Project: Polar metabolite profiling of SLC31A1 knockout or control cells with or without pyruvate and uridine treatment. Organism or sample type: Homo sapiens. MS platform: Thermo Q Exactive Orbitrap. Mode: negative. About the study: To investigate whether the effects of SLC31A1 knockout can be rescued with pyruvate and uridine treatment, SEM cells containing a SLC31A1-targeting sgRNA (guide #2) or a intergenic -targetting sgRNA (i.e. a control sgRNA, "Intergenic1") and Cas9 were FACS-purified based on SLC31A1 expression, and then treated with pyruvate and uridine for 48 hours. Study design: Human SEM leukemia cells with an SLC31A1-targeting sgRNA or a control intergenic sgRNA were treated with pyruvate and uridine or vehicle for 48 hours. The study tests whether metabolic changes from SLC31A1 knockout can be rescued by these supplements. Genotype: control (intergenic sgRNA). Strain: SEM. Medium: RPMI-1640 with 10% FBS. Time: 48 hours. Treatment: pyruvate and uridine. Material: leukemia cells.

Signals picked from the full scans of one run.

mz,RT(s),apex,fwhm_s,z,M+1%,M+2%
343.031,792,1.1e5,22,1,21,-
319.031,794,5.1e5,23,-,-,-
419.047,794,4.9e5,19,-,-,-
387.057,794,2.5e5,14,1,15,-
265.020,794,9.1e4,15,-,-,-
80.965,795,8.7e5,14,-,-,-
105.019,797,7.5e5,14,-,-,-
373.042,797,2.9e5,18,1,14,-
237.125,797,1.1e5,301,-,-,-
487.073,797,8.8e4,17,1,28,-
420.051,797,8.2e4,21,-,-,-
289.020,798,3.5e5,17,1,12,-
257.030,798,1.9e5,28,-,-,-
345.058,799,1.2e5,12,1,13,-
240.052,800,6.1e5,12,1,11,-
342.045,800,4.4e5,14,-,-,-
110.025,800,3.8e5,350,-,-,-
216.052,800,2.6e5,11,-,-,-
159.528,800,2.1e5,12,-,-,-
533.079,800,1.2e5,26,-,-,-
355.052,800,1.1e5,13,-,-,-
663.116,800,9.5e4,9,1,29,20
467.069,800,9.1e4,51,-,-,-
172.062,802,9.0e4,12,-,-,-
286.020,802,7.6e4,11,-,-,-
275.041,803,1.4e6,17,1,11,2
227.020,803,2.1e5,31,-,-,-
437.058,803,2.0e5,17,1,17,-
433.063,803,1.9e5,66,-,-,-
335.063,803,1.3e5,17,-,-,-
80.965,805,8.5e5,12,-,-,-
364.027,805,9.4e4,14,-,-,-
479.068,806,2.1e5,84,1,21,-
197.009,806,3.0e5,29,-,-,-
659.093,808,8.5e4,14,-,-,-
461.057,811,8.0e4,40,-,-,-
331.031,811,3.7e5,74,-,-,-
435.079,811,2.3e5,66,-,-,-
273.025,811,2.3e5,16,1,12,-
317.016,812,8.0e4,57,-,-,-
128.035,814,1.2e6,87,-,-,-
105.019,814,8.2e5,80,-,-,-
153.990,814,8.4e4,9,-,-,-
174.041,814,7.7e4,337,-,-,-
259.010,817,1.9e5,17,-,-,-
393.032,817,1.2e5,19,-,-,-
349.031,817,1.1e5,18,-,-,-
153.113,817,7.5e4,23,-,-,-
207.015,819,1.7e5,5,-,-,-
285.025,822,2.1e5,17,-,-,-
442.933,826,9.0e4,17,1,17,-
271.010,828,1.7e5,16,1,14,-
359.063,831,1.1e5,26,-,-,-
541.068,832,1.3e5,18,1,25,-
275.041,837,7.0e5,13,-,-,-
128.035,839,1.1e6,29,-,-,-
116.929,840,2.9e5,65,-,-,-
214.000,843,5.5e5,102,-,-,-
254.982,843,1.8e5,14,1,4,-
170.010,845,1.9e5,150,-,-,-
178.060,845,1.2e5,28,-,-,-
183.113,848,7.4e5,22,-,-,-
131.083,848,5.9e5,22,1,6,-
138.094,848,1.5e5,23,-,-,-
445.063,848,8.9e4,19,-,-,-
195.087,850,2.2e5,26,-,-,-
112.988,851,1.8e5,9,-,-,-
194.906,856,3.0e5,105,-,-,-
112.988,862,1.9e5,16,-,-,-
417.068,862,1.4e5,96,-,-,-
507.063,863,1.1e5,33,-,-,-
373.042,870,9.6e4,17,1,17,-
384.004,871,9.4e4,16,1,14,-
254.982,877,8.2e4,15,-,-,-
213.982,877,6.5e5,23,1,8,5
168.984,879,1.2e5,22,-,-,-
167.976,879,9.6e4,17,-,-,-
432.943,879,9.6e4,17,1,23,-
212.973,879,8.8e4,15,-,-,-
322.981,880,1.3e5,25,-,-,-
366.971,881,1.3e5,28,1,18,-
80.965,882,8.5e5,6,-,-,-
105.019,882,7.4e5,6,-,-,-
378.989,882,1.7e5,17,1,15,-
198.954,884,1.1e5,282,-,-,-
127.004,885,5.7e5,5,-,-,-
275.041,886,1.1e5,15,-,-,-
444.948,886,9.5e4,20,-,-,-
238.892,887,8.4e4,20,-,-,-
99.020,891,7.3e4,340,-,-,-
80.965,899,6.8e5,11,-,-,-
503.049,899,9.7e4,14,1,26,18
112.988,901,1.7e5,11,-,-,-
335.008,902,1.8e5,19,-,-,-
382.966,902,1.1e5,23,-,-,-
96.977,904,1.2e5,53,-,-,-
141.002,905,2.1e5,16,-,-,-
228.999,905,1.5e5,12,1,10,-
80.965,907,7.0e5,16,-,-,-
479.069,907,1.0e5,37,-,-,-
